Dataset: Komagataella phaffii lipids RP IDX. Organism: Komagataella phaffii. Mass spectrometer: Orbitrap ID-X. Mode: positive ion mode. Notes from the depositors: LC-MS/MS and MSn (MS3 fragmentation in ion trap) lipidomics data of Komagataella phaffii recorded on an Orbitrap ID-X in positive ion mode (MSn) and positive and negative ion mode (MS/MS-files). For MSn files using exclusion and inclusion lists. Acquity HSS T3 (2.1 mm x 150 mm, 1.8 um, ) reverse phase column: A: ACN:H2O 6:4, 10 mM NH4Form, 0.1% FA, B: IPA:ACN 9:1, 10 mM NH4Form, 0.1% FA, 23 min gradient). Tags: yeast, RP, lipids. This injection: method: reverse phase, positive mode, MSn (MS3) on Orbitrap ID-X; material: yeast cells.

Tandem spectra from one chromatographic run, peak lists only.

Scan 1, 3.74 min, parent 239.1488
[
• 89.0900 → 100;
• 133.0901 → 58;
• 221.1440 → 18;
• 119.0270 → 15;
• 179.0271 → 14;
• 90.9611 → 11;
• 163.0371 → 10;
• 151.0731 → 8;
• 180.0670 → 6;
• 85.0611 → 6;
• 153.0601 → 6;
• 58.9081 → 6;
• 147.9080 → 4;
• 96.9990 → 4
]

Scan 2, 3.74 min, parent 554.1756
[
• 355.0401 → 100;
• 371.1190 → 97;
• 223.0770 → 59;
• 428.8740 → 21;
• 513.3350 → 17;
• 373.4020 → 13;
• 340.9680 → 13;
• 284.8870 → 13;
• 429.2890 → 12;
• 88.8891 → 12;
• 446.3440 → 11;
• 370.8120 → 11;
• 415.0580 → 11;
• 299.2180 → 11
]

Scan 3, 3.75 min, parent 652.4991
[
• 309.3390 → 100;
• 89.0730 → 14;
• 644.0281 → 8;
• 309.8891 → 5;
• 343.3750 → 3;
• 133.1410 → 3
]

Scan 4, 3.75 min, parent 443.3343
[
• 315.1360 → 100;
• 427.4200 → 55;
• 165.0620 → 43;
• 176.9841 → 28;
• 269.1600 → 19;
• 88.9881 → 18;
• 208.9160 → 13;
• 203.7900 → 11;
• 287.1940 → 10;
• 402.8480 → 10;
• 315.9140 → 10;
• 232.9460 → 10;
• 159.0001 → 9;
• 129.0341 → 9
]

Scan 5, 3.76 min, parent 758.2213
[
• 280.9720 → 100;
• 503.0280 → 58;
• 429.0391 → 40;
• 341.1150 → 25;
• 689.8911 → 19;
• 415.1580 → 17;
• 711.7100 → 9;
• 354.9370 → 9;
• 264.8970 → 9;
• 741.8710 → 9;
• 503.8181 → 8;
• 248.9570 → 7;
• 740.8020 → 7;
• 299.1100 → 6
]

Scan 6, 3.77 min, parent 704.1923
[
• 354.9781 → 100;
• 429.0190 → 47;
• 371.0520 → 37;
• 355.3320 → 23;
• 223.0110 → 21;
• 285.0590 → 18;
• 298.7100 → 17;
• 148.9141 → 17;
• 385.3370 → 14;
• 299.1820 → 14;
• 89.0320 → 11;
• 568.0050 → 9;
• 176.7840 → 9;
• 356.2470 → 8
]

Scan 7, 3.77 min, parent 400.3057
[
• 271.0590 → 100;
• 88.9860 → 32;
• 165.0001 → 25;
• 383.1840 → 10;
• 155.1940 → 8;
• 320.3651 → 7;
• 153.1400 → 6;
• 138.1700 → 6;
• 128.9300 → 6;
• 256.8490 → 5;
• 191.8460 → 5;
• 185.0750 → 4;
• 209.2320 → 4;
• 338.2150 → 4
]

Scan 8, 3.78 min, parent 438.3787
[
• 239.0890 → 100;
• 421.3621 → 36;
• 89.0190 → 34;
• 133.0660 → 26;
• 176.9820 → 13;
• 151.0670 → 11;
• 421.8360 → 7;
• 112.9301 → 5;
• 190.0371 → 5;
• 239.9651 → 4;
• 85.1020 → 4;
• 377.2860 → 4;
• 415.1990 → 4;
• 195.1930 → 3
]

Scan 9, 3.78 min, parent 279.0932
[
• 223.0370 → 100;
• 148.9650 → 97;
• 195.0370 → 60;
• 251.1780 → 53;
• 219.0671 → 49;
• 167.0241 → 38;
• 80.9280 → 27;
• 233.1341 → 26;
• 164.9160 → 21;
• 201.0000 → 15;
• 223.8280 → 11;
• 147.1000 → 10;
• 261.2190 → 10;
• 106.9950 → 7
]

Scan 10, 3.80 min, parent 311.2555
[
• 183.0990 → 100;
• 88.9260 → 19;
• 193.0961 → 7;
• 98.8660 → 7;
• 107.9860 → 6;
• 95.0340 → 6;
• 164.9430 → 5;
• 276.1690 → 4;
• 179.1110 → 4;
• 87.0020 → 3;
• 87.9540 → 3
]

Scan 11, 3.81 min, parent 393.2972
[
• 195.0880 → 100;
• 377.3340 → 33;
• 133.1770 → 23;
• 89.0751 → 22;
• 85.0470 → 18;
• 151.0690 → 17;
• 70.9930 → 14;
• 222.2191 → 14;
• 86.0140 → 12;
• 176.8371 → 8;
• 109.9561 → 7;
• 194.2490 → 7;
• 199.2110 → 7;
• 185.0400 → 6
]

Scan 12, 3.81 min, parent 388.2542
[
• 129.0570 → 100;
• 371.3080 → 74;
• 132.9860 → 49;
• 89.0370 → 46;
• 147.0980 → 40;
• 177.0020 → 30;
• 100.9930 → 17;
• 259.2040 → 12;
• 327.0451 → 12;
• 304.9491 → 8;
• 135.0640 → 5;
• 124.9330 → 5;
• 222.0340 → 4;
• 189.0020 → 4
]

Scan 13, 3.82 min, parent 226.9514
[
• 90.9500 → 100;
• 84.9731 → 27;
• 125.9410 → 20;
• 158.8310 → 17;
• 210.0560 → 10;
• 143.9321 → 9;
• 101.0031 → 8;
• 121.0461 → 7;
• 162.8670 → 7;
• 180.9640 → 7;
• 95.0170 → 5;
• 99.8951 → 5;
• 173.1740 → 4;
• 114.1520 → 3
]

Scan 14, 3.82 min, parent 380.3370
[
• 195.1250 → 100;
• 363.2101 → 80;
• 89.0461 → 31;
• 334.1210 → 26;
• 133.0010 → 25;
• 116.0550 → 15;
• 108.0890 → 12;
• 151.0180 → 9;
• 335.1991 → 9;
• 244.7611 → 8;
• 71.0341 → 8;
• 257.2730 → 7;
• 136.9780 → 7;
• 142.0780 → 6
]

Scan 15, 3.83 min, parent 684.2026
[
• 569.3940 → 100;
• 429.0321 → 41;
• 358.4400 → 36;
• 358.9940 → 22;
• 341.2101 → 19;
• 220.9400 → 13;
• 418.1270 → 13;
• 149.0060 → 11;
• 295.2070 → 10;
• 225.1370 → 10;
• 351.0120 → 9;
• 131.1591 → 9;
• 667.8590 → 8;
• 396.3551 → 8
]

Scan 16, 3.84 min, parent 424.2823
[
• 237.1640 → 100;
• 266.1641 → 33;
• 96.9961 → 33;
• 239.1260 → 23;
• 265.0721 → 23;
• 422.1740 → 18;
• 222.0290 → 14;
• 133.1271 → 11;
• 89.0920 → 6;
• 407.4310 → 5;
• 282.2410 → 4;
• 152.0901 → 4;
• 208.8730 → 4;
• 123.8790 → 4
]

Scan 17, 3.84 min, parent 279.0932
[
• 223.1600 → 100;
• 251.0180 → 76;
• 148.9320 → 74;
• 195.0341 → 43;
• 218.9880 → 29;
• 167.0930 → 17;
• 232.9140 → 15;
• 103.0040 → 15;
• 200.9780 → 15;
• 171.0511 → 12;
• 179.1521 → 9;
• 261.0970 → 8;
• 132.0590 → 8;
• 219.9970 → 5
]

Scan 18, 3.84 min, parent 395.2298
[
• 377.3930 → 100;
• 124.8491 → 97;
• 195.1820 → 70;
• 378.2620 → 28;
• 70.8810 → 27;
• 140.1700 → 22;
• 89.0941 → 15;
• 89.9450 → 14;
• 252.9210 → 13;
• 143.1360 → 12;
• 266.0290 → 9
]

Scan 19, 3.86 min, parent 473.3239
[
• 473.3191 → 100;
• 315.1840 → 5;
• 137.1350 → 4;
• 335.2690 → 4;
• 200.8960 → 4;
• 408.7730 → 4;
• 435.0830 → 3;
• 273.1890 → 3;
• 113.0400 → 3;
• 83.0760 → 3;
• 205.1690 → 2
]

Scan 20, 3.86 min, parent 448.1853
[
• 355.1200 → 100;
• 371.1190 → 65;
• 284.8510 → 18;
• 285.1890 → 17;
• 73.0140 → 7;
• 91.0670 → 3
]

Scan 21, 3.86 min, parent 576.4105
[
• 576.4130 → 100;
• 559.3201 → 42;
• 321.1490 → 29;
• 132.9670 → 23;
• 277.0260 → 20;
• 479.5250 → 12;
• 255.0791 → 11;
• 558.7840 → 11;
• 448.5370 → 10;
• 447.2360 → 9;
• 233.8900 → 8;
• 477.4080 → 7;
• 447.6970 → 7;
• 557.6440 → 7
]

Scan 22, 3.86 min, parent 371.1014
[
• 355.0840 → 100;
• 285.0010 → 62;
• 72.9731 → 45;
• 129.0330 → 38;
• 91.0330 → 31;
• 147.0550 → 23;
• 111.0050 → 18;
• 268.8840 → 5;
• 167.0900 → 4;
• 101.0440 → 4;
• 354.1360 → 3;
• 223.2000 → 3;
• 356.3920 → 3
]

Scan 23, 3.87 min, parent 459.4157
[
• 74.0710 → 100;
• 403.2910 → 11;
• 202.8530 → 5;
• 81.0030 → 5;
• 322.9800 → 5;
• 441.0820 → 4;
• 372.9390 → 4;
• 315.2590 → 3;
• 270.3111 → 3
]

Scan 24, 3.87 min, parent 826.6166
[
• 250.0990 → 100;
• 221.2391 → 56;
• 362.2740 → 36;
• 406.1480 → 30;
• 266.2251 → 26;
• 441.2630 → 25;
• 826.6190 → 19;
• 595.4340 → 17;
• 136.0660 → 17;
• 691.0840 → 14;
• 250.9810 → 13;
• 249.1351 → 13;
• 165.1090 → 12;
• 327.3190 → 12
]

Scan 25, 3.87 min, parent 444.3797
[
• 315.1891 → 100;
• 427.2711 → 87;
• 427.8071 → 14;
• 165.1531 → 12;
• 277.2490 → 12;
• 133.0070 → 11;
• 121.0680 → 11;
• 89.0530 → 9;
• 85.1140 → 8;
• 269.0720 → 7;
• 153.1640 → 6;
• 287.1990 → 5;
• 111.0650 → 5;
• 272.1670 → 5
]

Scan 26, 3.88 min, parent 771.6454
[
• 487.3800 → 100;
• 244.1550 → 83;
• 753.5850 → 54;
• 402.3430 → 41;
• 228.2451 → 36;
• 386.2350 → 22;
• 629.4510 → 11;
• 595.5851 → 8;
• 762.5870 → 8;
• 754.4150 → 6;
• 226.1240 → 6;
• 515.5420 → 5;
• 628.6241 → 4;
• 272.1910 → 4
]

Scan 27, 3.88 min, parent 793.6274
[
• 250.1971 → 100;
• 221.1611 → 88;
• 266.2141 → 37;
• 408.3441 → 19;
• 406.3351 → 15;
• 362.2600 → 15;
• 206.1630 → 10;
• 220.1510 → 9;
• 222.1530 → 8;
• 178.1120 → 6;
• 94.0281 → 5;
• 164.0950 → 5;
• 150.0530 → 5;
• 249.1330 → 4
]

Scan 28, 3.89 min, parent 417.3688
[
• 228.2280 → 100;
• 173.0331 → 91;
• 95.0250 → 89;
• 81.0390 → 72;
• 163.1541 → 63;
• 175.1100 → 62;
• 209.0920 → 62;
• 107.1060 → 56;
• 149.1220 → 47;
• 191.1390 → 40;
• 131.1301 → 35;
• 97.0601 → 28;
• 123.1260 → 25;
• 83.0180 → 24
]

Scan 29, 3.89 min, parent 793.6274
[
• 250.1776 → 100;
• 221.1748 → 36;
• 266.1726 → 28;
• 150.0887 → 13;
• 206.1513 → 13;
• 178.1200 → 13;
• 164.1044 → 11;
• 248.1619 → 10;
• 94.0261 → 9;
• 192.1356 → 9;
• 136.0730 → 8;
• 406.2927 → 5;
• 108.0418 → 4;
• 362.3032 → 4
]

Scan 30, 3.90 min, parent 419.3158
[
• 148.9650 → 100;
• 70.9320 → 65;
• 360.9880 → 5;
• 90.9410 → 5;
• 292.0720 → 4;
• 275.2430 → 3;
• 230.1430 → 3;
• 115.0670 → 3;
• 221.2610 → 3
]

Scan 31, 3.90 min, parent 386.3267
[
• 369.2630 → 100;
• 352.2150 → 79;
• 325.3850 → 47;
• 370.0420 → 18;
• 318.9691 → 18;
• 281.9651 → 17;
• 306.6750 → 13;
• 275.1970 → 13;
• 371.1720 → 12;
• 333.0970 → 11;
• 284.0660 → 11;
• 285.1520 → 11;
• 343.0581 → 10;
• 300.7620 → 10
]

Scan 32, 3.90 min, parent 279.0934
[
• 223.0340 → 100;
• 251.0390 → 63;
• 149.0710 → 53;
• 195.0341 → 41;
• 218.9440 → 22;
• 201.0080 → 20;
• 166.9810 → 16;
• 56.9580 → 11;
• 233.1110 → 8;
• 86.9810 → 8;
• 80.9410 → 8;
• 176.8730 → 7;
• 109.1000 → 6;
• 143.0600 → 6
]

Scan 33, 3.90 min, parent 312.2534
[
• 182.9930 → 100;
• 89.1110 → 9;
• 123.0510 → 8;
• 145.1830 → 8;
• 284.2600 → 8;
• 165.1880 → 7;
• 279.1780 → 7;
• 87.0060 → 7;
• 221.1290 → 6;
• 253.1040 → 6;
• 95.0150 → 6;
• 79.9160 → 6;
• 189.0710 → 6;
• 269.2250 → 5
]

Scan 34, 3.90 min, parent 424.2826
[
• 237.1440 → 100;
• 266.1161 → 39;
• 96.9660 → 32;
• 222.0921 → 11;
• 422.3740 → 10;
• 239.1430 → 4;
• 110.0460 → 4;
• 265.1740 → 4
]

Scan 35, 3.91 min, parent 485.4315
[
• 100.0821 → 100;
• 417.2500 → 14;
• 389.8101 → 5;
• 221.0471 → 4;
• 149.1090 → 4;
• 133.1360 → 3
]

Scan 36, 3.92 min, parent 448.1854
[
• 355.1300 → 100;
• 371.0670 → 35;
• 284.9550 → 26;
• 73.0441 → 9;
• 199.0860 → 4;
• 90.9760 → 4
]

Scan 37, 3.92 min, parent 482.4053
[
• 283.1241 → 100;
• 133.0590 → 46;
• 89.0620 → 38;
• 97.0530 → 25;
• 441.2420 → 23;
• 465.3031 → 21;
• 177.1230 → 15;
• 299.2601 → 15;
• 224.9730 → 12;
• 297.0660 → 9;
• 239.0330 → 5;
• 244.1680 → 5;
• 280.8290 → 5;
• 278.7450 → 5
]

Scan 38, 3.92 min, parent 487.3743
[
• 471.2200 → 100;
• 359.2230 → 96;
• 277.3210 → 47;
• 471.5710 → 46;
• 132.9570 → 28;
• 176.9310 → 28;
• 381.0831 → 28;
• 101.0831 → 23;
• 182.0470 → 20;
• 131.1300 → 19;
• 103.0930 → 19;
• 443.4220 → 19;
• 420.7041 → 17;
• 271.0790 → 13
]

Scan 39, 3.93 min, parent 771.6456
[
• 487.3871 → 100;
• 244.1310 → 85;
• 228.1960 → 40;
• 402.3410 → 35;
• 386.2791 → 17;
• 753.5350 → 16;
• 629.4971 → 14;
• 243.2380 → 10;
• 595.5840 → 8;
• 226.2010 → 7;
• 612.5330 → 6;
• 385.7361 → 5;
• 385.3610 → 4;
• 385.0130 → 3
]

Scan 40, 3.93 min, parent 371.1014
[
• 355.0941 → 100;
• 285.0020 → 62;
• 90.9940 → 29;
• 73.0001 → 26;
• 129.0690 → 26;
• 147.0490 → 21;
• 111.0830 → 12;
• 101.0100 → 6;
• 355.7280 → 5;
• 268.8390 → 5;
• 298.9610 → 4;
• 269.1530 → 3
]

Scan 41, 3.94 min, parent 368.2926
[
• 98.9980 → 100;
• 228.2450 → 14;
• 350.3271 → 12;
• 175.1581 → 10;
• 193.1480 → 7;
• 123.1441 → 7;
• 211.1360 → 3;
• 97.0810 → 3;
• 95.0410 → 3
]

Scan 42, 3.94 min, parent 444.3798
[
• 427.1930 → 100;
• 315.0260 → 94;
• 427.4940 → 79;
• 132.9670 → 64;
• 269.2280 → 58;
• 128.9771 → 56;
• 110.9651 → 35;
• 208.9741 → 21;
• 164.9790 → 20;
• 316.0490 → 19;
• 277.2820 → 18;
• 339.1950 → 17;
• 71.0530 → 16;
• 286.7390 → 16
]

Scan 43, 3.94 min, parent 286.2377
[
• 245.2090 → 100;
• 181.1040 → 94;
• 163.1871 → 69;
• 227.2190 → 53;
• 97.0840 → 31;
• 82.9750 → 27;
• 244.8080 → 26;
• 81.0140 → 23;
• 121.1020 → 17;
• 107.0450 → 13;
• 66.9720 → 12;
• 111.0020 → 11;
• 69.0880 → 9;
• 135.0450 → 9
]

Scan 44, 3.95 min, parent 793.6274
[
• 250.2270 → 100;
• 221.1891 → 80;
• 266.1950 → 35;
• 408.3500 → 20;
• 406.3970 → 20;
• 362.2950 → 19;
• 220.2310 → 11;
• 206.1520 → 10;
• 222.2010 → 9;
• 164.0231 → 9;
• 178.1570 → 6;
• 249.1920 → 5;
• 94.0750 → 5;
• 248.1830 → 4
]

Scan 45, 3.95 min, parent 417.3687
[
• 228.1390 → 100;
• 173.1620 → 73;
• 163.1170 → 56;
• 95.1190 → 54;
• 209.1890 → 46;
• 81.0730 → 42;
• 131.0510 → 36;
• 193.0590 → 36;
• 109.0830 → 33;
• 107.0820 → 25;
• 199.1381 → 24;
• 93.0380 → 24;
• 175.1061 → 24;
• 110.9930 → 20
]

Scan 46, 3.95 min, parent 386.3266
[
• 95.0640 → 100;
• 81.0540 → 83;
• 131.0491 → 56;
• 107.1320 → 52;
• 149.0891 → 46;
• 163.0670 → 42;
• 173.0551 → 41;
• 209.1900 → 35;
• 67.0680 → 29;
• 97.0710 → 29;
• 93.0340 → 28;
• 147.1450 → 28;
• 69.0230 → 27;
• 142.1201 → 26
]

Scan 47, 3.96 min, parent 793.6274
[
• 221.1750 → 100;
• 250.1778 → 74;
• 408.3086 → 34;
• 266.1727 → 34;
• 362.3031 → 23;
• 406.2929 → 16;
• 220.1673 → 9;
• 222.1828 → 9;
• 249.1700 → 6;
• 206.1516 → 3
]

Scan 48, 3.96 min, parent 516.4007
[
• 85.0170 → 100;
• 131.0660 → 34;
• 130.1651 → 19;
• 164.8781 → 7;
• 487.5360 → 5;
• 499.7090 → 4;
• 88.9970 → 3;
• 330.7350 → 3;
• 359.0090 → 3
]

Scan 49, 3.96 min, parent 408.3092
[
• 250.2220 → 100;
• 221.2050 → 62;
• 391.3640 → 61;
• 81.0500 → 38;
• 266.2061 → 33;
• 89.0790 → 23;
• 195.1151 → 21;
• 133.0891 → 15;
• 94.0110 → 12;
• 406.3320 → 11;
• 178.1270 → 11;
• 206.1871 → 11;
• 362.3890 → 10;
• 163.9630 → 9
]

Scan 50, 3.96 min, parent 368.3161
[
• 98.9960 → 100;
• 175.0760 → 14;
• 350.2020 → 10;
• 228.2540 → 9;
• 193.0330 → 6;
• 109.0630 → 5;
• 81.0110 → 5;
• 97.0650 → 4;
• 95.0140 → 4
]

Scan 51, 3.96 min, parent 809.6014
[
• 424.3520 → 100;
• 809.6070 → 58;
• 492.7790 → 15;
• 791.5340 → 13;
• 673.2510 → 12;
• 514.8590 → 12;
• 404.9521 → 10;
• 448.6741 → 10;
• 608.6241 → 9;
• 673.7900 → 9;
• 422.2770 → 9;
• 426.7411 → 8;
• 423.1810 → 8;
• 471.1550 → 8
]

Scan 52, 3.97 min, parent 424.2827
[
• 237.1021 → 100;
• 266.1671 → 33;
• 96.9721 → 28;
• 422.3741 → 15;
• 222.1490 → 11;
• 239.1790 → 3
]

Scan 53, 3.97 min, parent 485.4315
[
• 417.2130 → 100;
• 485.4351 → 74;
• 123.9490 → 21;
• 204.0710 → 17;
• 227.0190 → 15;
• 467.4150 → 13;
• 424.3360 → 12;
• 349.0280 → 12;
• 333.8580 → 11;
• 112.9660 → 11;
• 212.1410 → 9;
• 82.9500 → 7
]

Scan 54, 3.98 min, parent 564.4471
[
• 309.2190 → 100;
• 547.3500 → 11;
• 133.1061 → 8;
• 445.0670 → 7;
• 353.4030 → 5;
• 209.1430 → 4;
• 361.1200 → 4;
• 308.8370 → 4;
• 157.1430 → 4;
• 217.2231 → 4;
• 339.3290 → 3
]

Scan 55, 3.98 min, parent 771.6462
[
• 487.4410 → 100;
• 244.0831 → 90;
• 402.2721 → 42;
• 228.1911 → 35;
• 386.1810 → 16;
• 629.4230 → 15;
• 753.5220 → 14;
• 226.2511 → 8;
• 595.5100 → 7;
• 227.1550 → 6;
• 612.4970 → 6;
• 385.0180 → 5;
• 243.2140 → 5;
• 401.8151 → 5
]

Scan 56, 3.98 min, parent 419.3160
[
• 148.9341 → 100;
• 71.0110 → 96;
• 85.0861 → 60;
• 166.8570 → 11;
• 171.1100 → 7;
• 318.3410 → 5;
• 96.9480 → 5;
• 127.1160 → 5;
• 145.0951 → 4;
• 275.0921 → 3;
• 348.3671 → 3;
• 214.7820 → 3;
• 108.9500 → 3
]

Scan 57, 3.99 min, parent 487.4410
[
• 95.1070 → 100;
• 83.0610 → 64;
• 97.0180 → 62;
• 163.0710 → 49;
• 80.9930 → 44;
• 121.1230 → 39;
• 175.0720 → 31;
• 180.1250 → 28;
• 99.9630 → 28;
• 69.0871 → 27;
• 111.1150 → 24;
• 71.9780 → 24;
• 70.9920 → 18;
• 164.2080 → 15
]

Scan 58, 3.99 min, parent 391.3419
[
• 391.3440 → 100;
• 89.0021 → 94;
• 195.0840 → 61;
• 132.9731 → 39;
• 149.0050 → 22;
• 70.9661 → 22;
• 85.0180 → 14;
• 177.0340 → 10;
• 347.3970 → 7;
• 285.2020 → 7;
• 303.6840 → 4;
• 315.0301 → 4;
• 166.8510 → 3;
• 347.0210 → 3
]

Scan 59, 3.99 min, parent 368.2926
[
• 98.9930 → 100;
• 350.4001 → 14;
• 81.0100 → 9;
• 175.1631 → 7;
• 228.0760 → 7;
• 123.0801 → 5;
• 211.1431 → 5;
• 193.1711 → 4;
• 95.0750 → 4
]

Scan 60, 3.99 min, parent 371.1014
[
• 354.9980 → 100;
• 285.0170 → 82;
• 129.0910 → 54;
• 72.9990 → 42;
• 90.9951 → 30;
• 111.0160 → 24;
• 147.0311 → 23;
• 101.0290 → 14;
• 269.0780 → 12;
• 71.1000 → 4;
• 354.0700 → 3
]
